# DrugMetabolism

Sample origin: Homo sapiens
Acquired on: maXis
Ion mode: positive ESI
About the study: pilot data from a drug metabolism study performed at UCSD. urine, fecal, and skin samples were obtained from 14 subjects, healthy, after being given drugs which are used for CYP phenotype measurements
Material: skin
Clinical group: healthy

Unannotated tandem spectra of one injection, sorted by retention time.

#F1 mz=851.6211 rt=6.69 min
99.0781 25
101.0921 32
108.0807 59
115.0719 16
117.0876 57
133.0818 16
137.1034 48
157.1208 25
166.1266 27
175.1312 100
176.1309 12
195.1451 12
204.1516 29
215.1647 12
224.1674 15
233.1728 55
234.1751 14
262.1955 37
271.2636 9
283.2655 67
284.2679 11
291.2151 45
291.7210 20
320.2372 13
349.2585 17
405.2814 10
425.3096 10
483.3548 18

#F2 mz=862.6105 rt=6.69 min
99.0756 22
117.0869 26
157.1183 24
175.1325 28
186.1229 45
215.1449 34
233.1714 23
244.1681 32
273.1854 37
302.2064 28
309.2762 33
331.7321 14
447.2982 24
505.3340 27
506.3552 14
563.3759 14
677.4508 16
679.4641 25
737.5023 20
795.5461 17
853.5746 18
858.5802 24
858.6717 100
859.0811 44
859.5787 30
859.6700 48
860.6488 14
860.6888 18

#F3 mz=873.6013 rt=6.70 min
89.0532 3
115.0688 2
117.0871 2
159.1455 1
175.1302 3
233.1755 1
235.1611 1
302.2078 3
302.7116 2
309.2802 6
331.2367 2
371.2545 1
441.1691 1
447.2874 2
448.2957 1
482.3220 1
563.3592 2
621.4286 3
622.4227 2
679.4549 2
737.4993 2
814.5188 1
869.6605 3
870.6775 5
871.1061 3
871.5696 2
871.6302 4
873.6035 100

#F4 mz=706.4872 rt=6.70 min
99.0790 5
101.0935 5
108.0819 9
115.0711 4
117.0857 10
137.1039 10
157.1245 5
175.0893 5
175.1313 16
186.1186 4
232.1092 5
233.1732 14
247.8319 6
283.2629 10
286.8604 6
291.2215 5
361.2379 4
365.1344 53
366.1281 7
366.1445 7
397.3843 4
438.3018 4
438.7898 5
505.3308 6
525.8700 5
703.4979 5
704.8347 6
706.4816 100

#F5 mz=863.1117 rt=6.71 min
101.0917 38
115.0702 32
117.0862 54
157.1003 22
159.1338 23
175.1307 71
186.1215 79
206.1361 23
214.1390 26
215.1441 100
233.1759 36
244.1661 75
273.1866 65
302.2066 68
309.2784 39
331.2269 55
389.2547 28
447.3086 27
505.3402 35
563.3803 60
621.4137 50
679.4564 31
737.5008 38
853.5779 36
858.6631 28
859.0800 29
859.5828 40
859.6757 46

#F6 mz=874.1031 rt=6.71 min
175.1326 2
233.1685 2
244.1667 2
273.1829 2
283.2638 1
302.2059 2
309.2762 4
331.2078 1
381.2335 1
389.2531 2
429.2901 1
447.2905 2
505.3469 2
506.3441 1
563.3744 2
621.4249 2
679.4545 3
680.4615 1
737.4982 2
738.4935 2
869.6752 1
870.6592 1
871.1245 5
871.6232 9
872.1282 4
872.5238 2
872.5941 14
874.1024 100

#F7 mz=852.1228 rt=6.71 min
87.0395 21
99.0758 16
101.0941 13
108.0814 31
115.0718 25
117.0875 55
137.1034 43
157.1207 23
166.1261 27
173.1143 16
175.1311 98
195.1482 26
204.1562 14
215.1632 10
224.1647 10
231.1596 10
233.1728 100
262.1968 41
283.2595 55
291.2169 37
320.2363 28
349.2596 28
405.2808 9
407.3073 14
425.3138 12
483.3380 11
541.3972 18
657.4659 10

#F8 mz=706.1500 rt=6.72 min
81.0260 6
99.0797 5
108.0805 12
115.0700 10
117.0860 15
137.1036 5
155.0775 9
157.0992 5
166.1247 5
175.1313 21
233.1734 16
271.2271 4
283.2657 18
290.1556 5
365.1361 77
366.1366 19
380.2442 5
387.2345 6
397.3907 5
409.2745 4
447.2922 5
525.3376 5
563.3673 8
621.4259 5
679.4575 5
684.6545 4
704.4926 9
706.1478 100

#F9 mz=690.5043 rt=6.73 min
81.0268 28
87.0401 52
99.0758 58
108.0815 83
115.0722 62
117.0876 100
137.1029 94
157.1177 51
166.1265 81
175.1319 81
177.1172 52
186.1226 76
195.1477 48
195.8028 52
206.1414 33
215.1484 38
224.1724 40
233.1736 75
244.1653 26
253.8463 37
273.1869 26
291.2206 36
389.2513 57
447.2937 54
456.3195 31
505.3381 45
679.4597 27
688.4877 30

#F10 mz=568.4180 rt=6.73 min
99.0759 28
108.0798 81
115.0707 12
117.0875 92
137.1019 40
137.1377 10
165.1608 10
166.1268 20
175.1306 72
176.1349 18
195.1470 13
217.1046 11
233.1711 20
246.9329 11
253.1964 10
281.2928 11
283.3072 13
300.3075 10
408.3052 12
411.3640 100
412.3660 24
425.3138 18
550.5281 13
565.4931 45
565.5656 20
565.6136 12
566.4775 11
566.5620 21

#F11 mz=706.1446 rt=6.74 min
99.0762 10
108.0811 5
117.0873 28
137.1060 5
157.1205 7
166.1258 15
175.1303 24
193.7716 6
204.0925 5
233.1747 10
244.1664 8
249.0603 5
283.2653 12
357.2621 5
365.1345 87
366.1372 8
380.2447 5
401.2852 7
447.2950 6
467.3151 6
505.3320 5
583.3887 6
635.7824 5
679.4481 7
687.4766 9
703.5249 5
704.4922 8
706.1472 100

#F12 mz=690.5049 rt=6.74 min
81.0233 23
99.0763 33
108.0800 80
115.0717 38
117.0870 100
137.1039 80
157.1210 38
166.1258 55
175.1313 88
185.1147 21
186.1252 29
195.1461 42
195.8006 32
215.1504 45
224.1658 26
233.1708 29
244.1631 43
273.1861 26
279.2000 22
349.2602 22
389.2515 49
398.2760 18
447.2955 43
505.3333 32
563.3785 29
621.4237 31
679.4633 27
687.4827 18

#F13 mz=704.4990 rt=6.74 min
108.0817 14
117.0887 23
137.1012 12
157.1000 7
166.1270 6
175.1296 27
176.1381 6
206.1391 7
232.1142 6
233.1715 24
283.2662 22
291.2078 7
325.8834 7
365.1362 100
366.1370 20
380.7521 6
386.2070 6
409.2630 13
465.3401 8
467.8094 19
505.3345 8
526.3739 7
583.3892 6
621.4116 8
679.4487 7
683.5735 6
701.4913 10
704.4930 8

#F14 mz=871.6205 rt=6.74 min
88.0413 14
99.0769 17
133.0828 26
157.1009 33
159.1319 14
175.1303 49
215.1392 19
224.8059 16
233.1744 32
293.1933 16
302.1902 15
309.2781 24
389.2507 16
418.3082 18
447.2902 31
599.4358 18
644.3853 19
679.4570 23
737.4973 24
738.5154 17
795.5438 25
853.5767 46
854.5876 17
868.8362 17
869.5984 25
869.6677 27
870.1097 17
871.6221 100

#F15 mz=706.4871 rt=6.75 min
87.0386 5
99.0766 8
101.0919 4
108.0847 6
115.0740 9
117.0866 12
137.1035 11
157.1228 4
159.1362 5
166.1274 5
175.1330 12
176.1388 4
193.7795 4
195.1457 4
204.1510 7
229.1546 4
233.1756 10
283.2665 7
284.2685 4
291.2141 5
302.2053 4
365.1365 38
366.1534 6
447.2923 5
703.8431 3
704.4592 3
704.5106 4
706.4832 100

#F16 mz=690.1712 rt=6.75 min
81.0244 36
87.0387 34
99.0764 42
101.0928 26
108.0815 100
115.0692 18
117.0854 59
137.1032 67
157.1038 20
157.1189 28
166.1262 86
175.1302 83
185.1127 17
186.1215 40
195.1479 52
215.1472 61
224.1659 17
233.1720 75
273.1892 35
291.2156 28
292.2198 21
302.2114 23
389.2565 19
447.2901 41
506.3407 21
563.3760 20
679.4516 28
687.4797 28

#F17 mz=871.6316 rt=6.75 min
99.0774 13
118.0929 14
157.1197 10
161.1142 9
186.1206 18
206.1409 13
227.1940 12
233.1727 14
244.1696 14
273.1881 21
302.0847 9
302.7049 16
309.2750 12
329.2552 14
389.2523 26
447.2981 23
448.3052 9
455.2886 9
505.3358 17
563.3742 14
621.4240 16
635.0737 11
641.4454 10
795.5418 12
860.1074 10
868.4525 9
869.5581 9
871.6284 100

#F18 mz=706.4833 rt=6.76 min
99.0743 6
101.0942 3
108.0823 11
117.0871 20
137.1044 5
157.1204 6
175.1335 11
193.7728 5
203.0929 6
213.1208 4
215.1412 4
232.1113 3
233.1737 13
247.8302 5
283.2614 6
291.2159 7
328.1707 3
365.1360 50
366.1414 16
401.2956 4
438.2855 4
467.3078 4
495.8302 3
621.4149 3
704.4898 5
704.7725 3
704.8475 5
706.4824 100

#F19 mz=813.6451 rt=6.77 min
100.0797 1
101.0929 1
117.0862 1
145.1000 1
149.0534 1
186.1205 1
267.1764 2
283.2630 6
284.2661 2
285.2696 1
299.0660 1
307.2668 1
309.2801 3
325.2116 1
355.0715 2
414.1788 1
496.8446 1
547.3698 1
764.5207 1
777.5224 1
809.5870 1
809.6580 1
809.7056 3
810.5389 1
810.6002 2
811.5298 5
811.6083 5
813.6422 100

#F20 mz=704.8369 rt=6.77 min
87.0382 17
99.0752 17
108.0804 9
115.0694 25
117.0884 28
155.0771 11
157.1004 9
157.1201 18
159.1354 8
175.1304 34
232.1136 10
233.1749 18
261.1362 8
262.1283 8
283.2636 27
286.8624 10
290.1559 8
349.2572 9
358.2032 11
365.1360 100
380.2414 9
409.7640 8
465.3424 7
467.3124 14
525.8495 7
623.4330 8
701.5002 12
704.8326 11

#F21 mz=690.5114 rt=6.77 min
81.0270 21
87.0407 34
99.0761 41
108.0823 53
115.0700 29
117.0875 100
137.1036 71
157.1008 27
157.1193 37
166.1254 88
175.1311 78
186.1217 38
195.1475 43
195.8024 47
215.1465 59
224.1698 27
233.1744 68
235.1624 21
244.1651 20
253.8416 22
273.1908 53
291.2182 38
389.2530 28
447.2917 36
505.3341 37
563.3782 24
679.4658 25
687.4723 26

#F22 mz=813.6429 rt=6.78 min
75.0371 1
175.1327 1
177.1171 1
215.1448 1
263.1880 1
264.1786 2
283.2656 5
284.2606 1
299.0623 2
305.8705 2
309.2788 3
325.2421 1
355.0699 1
409.7699 1
447.3132 2
467.3050 1
554.3736 1
670.4525 1
725.1677 1
809.4995 1
809.6859 4
810.6134 2
810.6912 2
811.4675 1
811.5375 3
811.6088 2
811.6674 3
813.6422 100

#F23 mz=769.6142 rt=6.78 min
115.0746 2
117.0880 1
137.1028 2
166.1262 3
173.1158 2
182.0653 2
205.1591 2
206.1388 2
277.8387 2
283.2631 4
284.2657 3
285.2818 2
296.2081 2
297.2279 2
309.2771 6
310.2850 2
337.2504 2
344.2382 2
416.3339 2
416.3636 2
513.3920 2
680.4879 2
765.5959 2
766.5936 2
766.6722 2
767.4999 6
767.6026 13
769.6143 100

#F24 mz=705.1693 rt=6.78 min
79.0590 13
99.0768 14
108.0903 17
115.0728 12
117.0886 21
157.1223 13
166.1264 14
175.1297 22
233.1170 10
233.1738 18
247.0543 12
255.1656 12
262.1218 13
283.2603 40
284.2709 12
305.8645 13
365.1363 100
366.1407 16
371.9244 10
380.2444 12
438.2868 21
447.2968 22
563.3744 11
621.4230 15
701.5040 13
702.5078 13
702.5557 13
703.5662 12

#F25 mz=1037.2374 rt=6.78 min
101.0910 32
117.0870 100
157.1209 39
159.1342 23
175.1328 60
206.1397 23
215.1404 65
233.1744 31
244.1620 52
264.1803 29
273.1870 83
302.2096 37
331.2318 49
360.2514 66
447.2934 71
505.3603 26
534.3740 29
563.3734 59
621.4164 57
679.4583 81
737.5118 42
795.5374 58
853.5805 62
854.5859 25
855.5865 23
911.6420 40
969.6727 32
1037.2390 29

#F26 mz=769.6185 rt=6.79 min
99.0366 1
99.0763 2
133.0792 2
175.1258 3
206.1374 2
224.1697 2
231.1606 1
233.1767 1
234.1763 1
235.1566 1
273.1956 1
283.2642 2
284.2667 2
309.2757 3
313.1938 2
369.2219 1
411.3599 2
621.4045 1
621.4303 2
765.5113 2
765.5850 1
765.6588 2
765.8614 1
766.5452 2
766.6040 4
767.5015 7
767.5945 13
769.6167 100

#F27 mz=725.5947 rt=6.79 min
87.0372 3
99.0748 3
115.0715 3
117.0862 3
187.1183 3
193.7667 2
213.1109 2
229.1433 2
233.1686 3
307.2587 3
317.8892 2
319.1775 2
403.2417 3
495.2605 3
551.3265 3
552.3245 2
607.3882 3
608.3878 4
663.4501 14
664.4689 5
665.4503 4
685.4330 6
721.4683 2
722.1585 4
722.5785 4
723.4856 7
723.5724 29
725.5922 100

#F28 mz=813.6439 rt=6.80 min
117.0853 3
133.0806 2
189.1274 1
215.1416 2
233.1719 2
253.1472 2
269.9220 1
283.2608 4
284.2712 1
286.8612 1
309.2784 5
325.2180 1
347.1977 1
380.2504 1
394.2347 1
472.3250 1
611.9085 2
621.4268 1
766.7405 1
796.5553 1
809.6292 1
809.6921 2
810.3419 1
810.6688 2
811.5200 4
811.6212 5
811.6938 2
813.6430 100

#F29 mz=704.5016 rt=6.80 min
87.0357 21
99.0752 23
101.0891 23
115.0722 23
117.0875 89
137.1034 39
157.1232 18
166.1255 27
175.1318 36
195.1471 28
224.1726 20
228.8129 18
244.1572 22
283.2650 58
286.8592 17
291.2191 21
305.8678 18
306.2051 16
365.1357 100
389.2792 17
447.2898 16
496.3309 20
505.3396 25
621.4125 23
679.4633 18
701.4903 19
702.4927 21
704.4917 23

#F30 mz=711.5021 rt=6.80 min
101.0889 9
108.0830 9
115.0707 22
117.0855 18
137.1024 17
175.1304 18
186.1227 10
195.1496 17
227.2045 17
302.2065 13
357.2655 10
365.1358 33
366.1347 20
505.3309 11
563.3727 9
564.3865 10
599.4443 9
621.4249 11
655.3600 11
679.4621 11
707.1500 13
707.5096 9
707.5791 12
708.1455 13
708.4967 18
709.4600 100
709.5454 9
709.5887 14
